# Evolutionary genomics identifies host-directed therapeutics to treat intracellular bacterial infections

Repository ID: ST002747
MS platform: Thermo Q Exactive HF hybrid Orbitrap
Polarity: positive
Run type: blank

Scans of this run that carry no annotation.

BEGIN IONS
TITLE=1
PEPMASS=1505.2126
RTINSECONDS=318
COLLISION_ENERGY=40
184.074 999
753.615 225
125.000 221
752.608 113
1505.216 106
104.108 22
END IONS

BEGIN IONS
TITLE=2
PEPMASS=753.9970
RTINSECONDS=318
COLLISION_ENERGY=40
184.074 999
86.097 268
125.000 178
60.082 56
98.985 26
71.074 24
END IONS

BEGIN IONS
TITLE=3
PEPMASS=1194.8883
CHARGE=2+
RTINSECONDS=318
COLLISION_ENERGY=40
775.597 999
776.601 395
1528.201 228
1529.199 205
716.526 192
592.529 183
1614.178 120
1613.174 112
570.551 101
301.779 70
860.569 64
717.525 62
777.600 52
571.552 46
1615.162 42
775.758 40
1530.196 33
774.593 28
1946.796 27
1960.984 26
1859.416 24
1998.839 23
END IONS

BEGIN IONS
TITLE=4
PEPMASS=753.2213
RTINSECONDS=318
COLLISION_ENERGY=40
184.074 999
86.097 262
125.000 197
60.082 56
71.074 27
98.985 22
END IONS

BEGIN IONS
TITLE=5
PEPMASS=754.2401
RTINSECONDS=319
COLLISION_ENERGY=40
184.074 999
86.097 270
125.000 201
185.077 106
60.082 59
71.074 28
98.985 28
87.100 27
END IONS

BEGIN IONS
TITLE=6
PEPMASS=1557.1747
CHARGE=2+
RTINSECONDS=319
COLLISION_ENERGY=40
775.598 999
1528.204 483
1529.198 364
1586.155 345
1536.152 264
776.598 250
716.523 220
592.528 157
570.547 135
1587.190 119
1537.173 111
774.594 99
301.800 85
1585.120 77
833.552 76
777.599 76
447.169 71
END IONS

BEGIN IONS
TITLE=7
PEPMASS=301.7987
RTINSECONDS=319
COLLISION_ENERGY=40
94.065 999
273.253 966
106.066 775
END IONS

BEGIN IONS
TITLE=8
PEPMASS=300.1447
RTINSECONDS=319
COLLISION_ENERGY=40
300.145 999
106.066 459
93.058 92
89.060 56
118.088 29
END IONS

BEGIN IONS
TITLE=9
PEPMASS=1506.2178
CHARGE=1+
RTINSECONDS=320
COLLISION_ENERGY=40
184.074 999
753.615 390
125.000 200
1506.221 188
301.779 29
754.617 23
104.107 23
767.627 22
END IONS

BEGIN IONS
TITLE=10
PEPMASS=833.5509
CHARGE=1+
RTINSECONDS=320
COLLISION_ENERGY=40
146.982 999
86.097 775
775.598 612
716.524 258
301.792 180
81.071 143
71.074 120
67.055 116
83.087 112
69.071 111
71.086 107
256.877 106
109.103 105
137.161 102
73.048 93
289.206 91
406.364 88
107.005 84
59.982 81
END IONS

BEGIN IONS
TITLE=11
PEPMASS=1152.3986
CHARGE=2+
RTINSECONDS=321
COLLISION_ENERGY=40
775.596 999
776.595 463
301.791 265
716.518 242
1528.179 235
1529.184 184
592.530 148
717.529 90
570.547 87
777.606 85
178.242 61
757.022 60
555.184 52
END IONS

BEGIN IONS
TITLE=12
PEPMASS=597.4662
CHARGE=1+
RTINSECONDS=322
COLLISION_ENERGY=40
597.467 999
88.113 166
136.103 91
297.084 86
301.781 84
56.028 77
249.744 76
354.790 76
163.902 70
151.856 69
END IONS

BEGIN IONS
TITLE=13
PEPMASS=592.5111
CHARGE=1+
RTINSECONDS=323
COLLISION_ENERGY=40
151.057 999
193.067 603
211.078 156
107.050 154
57.071 149
463.359 88
150.061 76
71.087 49
165.074 48
257.806 37
276.783 34
50.951 32
END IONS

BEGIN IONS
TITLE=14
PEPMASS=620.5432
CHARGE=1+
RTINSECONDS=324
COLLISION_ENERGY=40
301.796 999
52.388 599
53.838 541
END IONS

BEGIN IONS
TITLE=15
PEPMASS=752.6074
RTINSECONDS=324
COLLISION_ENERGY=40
184.074 999
86.097 269
125.000 232
60.082 47
88.113 40
301.792 38
71.074 30
98.985 28
END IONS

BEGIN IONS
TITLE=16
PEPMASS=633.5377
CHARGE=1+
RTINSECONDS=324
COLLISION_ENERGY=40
59.061 999
325.108 63
469.989 61
482.914 57
349.866 54
151.036 50
196.958 50
END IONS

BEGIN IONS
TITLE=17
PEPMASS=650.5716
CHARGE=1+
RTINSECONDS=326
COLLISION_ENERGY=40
88.113 999
301.810 38
301.770 32
141.295 24
191.428 23
END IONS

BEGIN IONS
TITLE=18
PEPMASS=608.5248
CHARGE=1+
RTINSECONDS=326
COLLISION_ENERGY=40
301.787 999
247.008 659
82.061 626
245.203 621
137.151 581
END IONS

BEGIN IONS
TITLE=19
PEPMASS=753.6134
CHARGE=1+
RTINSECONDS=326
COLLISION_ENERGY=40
184.074 999
86.097 275
125.000 190
60.082 54
71.074 27
98.985 26
753.615 23
END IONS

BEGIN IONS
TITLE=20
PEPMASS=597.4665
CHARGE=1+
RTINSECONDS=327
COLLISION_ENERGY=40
597.468 999
301.780 132
301.814 70
216.151 66
421.918 59
170.047 55
END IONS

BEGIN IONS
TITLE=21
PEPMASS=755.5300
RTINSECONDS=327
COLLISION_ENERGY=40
184.074 999
755.527 451
167.980 333
185.077 273
125.000 267
124.938 264
86.097 255
185.991 109
87.101 104
186.078 98
60.082 96
448.282 85
423.186 75
98.985 70
71.074 65
301.772 55
301.808 54
226.022 53
176.993 51
126.004 46
663.016 43
END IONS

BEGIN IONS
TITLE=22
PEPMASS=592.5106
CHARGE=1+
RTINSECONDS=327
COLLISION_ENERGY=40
151.056 999
193.067 571
211.077 149
301.779 142
107.050 138
57.071 115
463.355 84
301.811 73
67.011 62
END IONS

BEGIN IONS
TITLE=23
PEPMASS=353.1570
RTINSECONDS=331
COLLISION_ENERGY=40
353.157 999
301.791 113
116.047 59
225.045 52
END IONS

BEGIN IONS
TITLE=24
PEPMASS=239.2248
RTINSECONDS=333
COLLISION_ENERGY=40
226.160 999
END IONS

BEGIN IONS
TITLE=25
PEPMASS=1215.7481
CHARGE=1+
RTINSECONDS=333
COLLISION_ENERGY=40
1215.750 999
301.796 136
938.864 30
177.092 29
640.200 26
135.089 23
END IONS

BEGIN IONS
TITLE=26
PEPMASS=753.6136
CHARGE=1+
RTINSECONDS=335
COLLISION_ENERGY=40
184.074 999
86.097 307
125.000 182
60.082 61
301.784 41
753.608 36
98.985 27
END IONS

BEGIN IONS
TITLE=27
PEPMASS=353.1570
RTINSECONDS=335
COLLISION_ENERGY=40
353.157 999
301.798 118
171.149 91
161.052 65
330.930 64
162.174 61
278.014 55
END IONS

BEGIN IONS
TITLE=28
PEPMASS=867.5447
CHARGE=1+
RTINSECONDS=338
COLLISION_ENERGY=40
782.566 999
146.982 920
86.097 530
301.778 427
723.490 396
301.813 179
227.939 171
765.959 170
345.825 170
71.074 164
336.893 163
539.102 160
67.056 160
231.061 143
END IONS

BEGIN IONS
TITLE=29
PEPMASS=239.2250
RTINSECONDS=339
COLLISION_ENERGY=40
301.807 999
1443.566 868
264.224 818
301.771 763
END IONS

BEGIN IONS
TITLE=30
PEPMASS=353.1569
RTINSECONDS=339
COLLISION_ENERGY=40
353.157 999
301.778 136
59.911 52
87.998 39
END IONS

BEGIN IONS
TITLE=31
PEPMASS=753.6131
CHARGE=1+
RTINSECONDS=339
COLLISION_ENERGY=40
184.074 999
86.097 247
125.000 217
60.082 53
104.108 40
753.613 33
420.696 26
381.089 26
59.061 25
541.171 24
332.163 23
95.944 22
END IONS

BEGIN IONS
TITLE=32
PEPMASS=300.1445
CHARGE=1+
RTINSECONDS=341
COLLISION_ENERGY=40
300.145 999
106.066 452
93.058 79
89.060 43
END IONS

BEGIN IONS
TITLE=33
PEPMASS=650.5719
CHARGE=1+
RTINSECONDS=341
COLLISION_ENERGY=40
88.113 999
288.136 39
445.083 38
125.971 32
END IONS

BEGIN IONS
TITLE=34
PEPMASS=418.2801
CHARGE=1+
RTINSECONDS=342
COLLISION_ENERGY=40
88.113 999
301.797 223
310.250 165
58.065 159
255.138 145
86.021 142
END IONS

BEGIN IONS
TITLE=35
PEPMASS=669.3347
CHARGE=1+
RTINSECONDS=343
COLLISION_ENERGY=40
301.784 999
57.071 867
95.086 842
269.291 659
76.995 659
191.817 617
369.670 617
83.994 614
136.098 558
END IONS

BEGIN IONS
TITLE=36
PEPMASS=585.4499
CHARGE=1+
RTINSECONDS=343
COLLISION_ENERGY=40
585.450 999
301.806 291
65.941 176
301.770 175
89.061 172
END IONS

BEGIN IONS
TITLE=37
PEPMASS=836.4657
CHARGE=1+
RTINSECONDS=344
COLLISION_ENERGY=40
59.061 999
301.773 103
184.074 93
301.815 59
125.001 34
320.209 32
511.889 32
717.258 28
225.982 27
END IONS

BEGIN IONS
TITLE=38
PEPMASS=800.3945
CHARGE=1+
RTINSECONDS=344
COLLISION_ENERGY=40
800.389 999
301.780 320
321.325 260
65.885 246
END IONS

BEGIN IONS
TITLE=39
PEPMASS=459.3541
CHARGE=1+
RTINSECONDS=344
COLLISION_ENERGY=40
59.061 999
301.775 86
88.113 58
409.722 50
341.243 48
128.897 46
212.867 45
272.123 43
163.942 43
394.833 42
60.088 40
60.085 39
END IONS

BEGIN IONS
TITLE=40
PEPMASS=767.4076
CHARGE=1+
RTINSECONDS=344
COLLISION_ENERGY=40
375.364 999
81.071 991
95.087 848
67.055 680
109.102 636
301.814 592
97.102 525
301.773 519
55.055 429
57.071 422
83.086 364
352.063 337
69.071 335
347.370 327
452.418 326
214.822 303
293.724 300
71.087 297
508.070 294
END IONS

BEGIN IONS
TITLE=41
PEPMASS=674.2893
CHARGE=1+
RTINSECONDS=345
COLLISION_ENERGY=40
674.288 999
301.797 614
88.113 437
559.046 404
END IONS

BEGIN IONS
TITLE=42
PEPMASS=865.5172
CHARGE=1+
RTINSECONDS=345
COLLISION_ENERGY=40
88.113 999
301.791 46
407.060 38
71.921 35
END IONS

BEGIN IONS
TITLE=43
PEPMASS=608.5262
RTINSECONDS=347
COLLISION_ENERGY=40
301.793 999
237.111 323
177.091 219
277.911 204
458.733 187
207.989 185
196.032 184
END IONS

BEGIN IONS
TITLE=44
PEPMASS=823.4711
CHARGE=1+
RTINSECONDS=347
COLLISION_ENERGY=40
257.939 999
241.271 961
730.128 950
702.638 856
END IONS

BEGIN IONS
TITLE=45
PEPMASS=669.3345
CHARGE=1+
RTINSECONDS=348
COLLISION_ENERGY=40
301.779 999
96.498 685
103.287 653
381.576 610
57.071 590
72.237 569
423.945 524
57.463 501
END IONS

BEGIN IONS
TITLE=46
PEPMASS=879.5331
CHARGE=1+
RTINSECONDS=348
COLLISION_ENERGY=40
102.128 999
301.780 221
85.102 127
233.082 65
257.306 61
165.112 55
725.794 54
398.442 53
789.174 47
END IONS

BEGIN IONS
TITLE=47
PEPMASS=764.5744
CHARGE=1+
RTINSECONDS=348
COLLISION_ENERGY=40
102.128 999
60.082 113
666.178 30
85.102 30
151.989 29
115.000 28
476.497 27
295.320 26
END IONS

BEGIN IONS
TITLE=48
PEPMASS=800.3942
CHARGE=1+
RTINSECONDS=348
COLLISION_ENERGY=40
800.394 999
301.775 870
301.815 628
533.811 360
653.004 348
380.905 320
701.180 308
628.016 299
439.797 288
56.977 284
END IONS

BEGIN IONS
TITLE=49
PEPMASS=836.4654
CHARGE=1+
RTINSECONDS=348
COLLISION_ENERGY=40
59.061 999
301.784 62
232.094 34
88.114 34
88.085 34
END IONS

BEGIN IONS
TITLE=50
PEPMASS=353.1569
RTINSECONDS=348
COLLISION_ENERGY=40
353.157 999
301.797 128
171.150 74
80.949 67
154.123 62
77.985 57
END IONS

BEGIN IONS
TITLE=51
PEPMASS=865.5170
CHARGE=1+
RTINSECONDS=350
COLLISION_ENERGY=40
88.113 999
301.796 179
154.999 44
203.830 43
69.011 40
END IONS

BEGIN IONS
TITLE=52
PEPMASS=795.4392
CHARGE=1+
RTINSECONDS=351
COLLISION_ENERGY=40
97.102 999
69.071 972
403.395 949
81.071 857
95.086 799
83.086 692
301.794 683
109.102 567
57.071 560
156.199 428
421.407 419
60.973 407
93.065 401
88.113 381
111.118 379
125.835 340
END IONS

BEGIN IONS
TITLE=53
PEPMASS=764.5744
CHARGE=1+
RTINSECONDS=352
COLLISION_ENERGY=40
102.128 999
60.082 81
301.775 42
85.102 25
595.033 22
END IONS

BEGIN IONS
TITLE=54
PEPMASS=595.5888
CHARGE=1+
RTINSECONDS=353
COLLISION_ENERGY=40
59.061 999
398.232 34
469.255 33
308.273 33
162.941 33
392.128 33
84.940 32
249.837 32
116.125 31
END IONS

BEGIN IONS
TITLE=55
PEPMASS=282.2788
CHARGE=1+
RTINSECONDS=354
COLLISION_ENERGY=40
282.279 999
57.071 69
132.183 45
82.125 44
76.581 44
53.602 41
65.222 38
END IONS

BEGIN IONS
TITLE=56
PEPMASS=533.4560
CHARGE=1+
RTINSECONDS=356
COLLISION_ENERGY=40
533.458 999
263.164 803
301.807 220
57.071 213
248.140 156
281.175 77
237.205 75
63.070 72
129.172 66
END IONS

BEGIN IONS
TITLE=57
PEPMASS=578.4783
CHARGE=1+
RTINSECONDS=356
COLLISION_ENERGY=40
301.808 999
301.767 706
125.121 404
339.420 388
57.071 362
252.279 346
140.086 345
303.743 329
END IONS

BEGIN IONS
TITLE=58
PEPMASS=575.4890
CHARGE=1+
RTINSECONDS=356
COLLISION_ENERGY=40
575.495 999
301.798 296
95.087 282
81.071 275
END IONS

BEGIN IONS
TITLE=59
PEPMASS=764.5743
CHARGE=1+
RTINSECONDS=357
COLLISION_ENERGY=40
102.128 999
60.082 84
301.777 22
END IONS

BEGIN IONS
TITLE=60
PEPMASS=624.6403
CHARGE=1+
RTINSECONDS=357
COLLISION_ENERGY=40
88.113 999
282.279 62
537.537 22
END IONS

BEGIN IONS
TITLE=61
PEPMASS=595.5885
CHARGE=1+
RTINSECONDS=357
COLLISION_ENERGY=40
59.061 999
END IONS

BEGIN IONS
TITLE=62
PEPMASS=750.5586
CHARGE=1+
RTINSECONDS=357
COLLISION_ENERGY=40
88.113 999
END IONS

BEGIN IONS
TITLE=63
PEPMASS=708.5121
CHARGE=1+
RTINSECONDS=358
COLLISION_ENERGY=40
327.078 999
495.267 871
439.204 847
663.455 679
607.392 598
57.071 546
383.141 470
551.331 249
251.047 118
301.810 66
147.117 56
327.033 40
91.055 37
88.113 34
551.245 24
546.323 23
344.287 21
55.031 21
END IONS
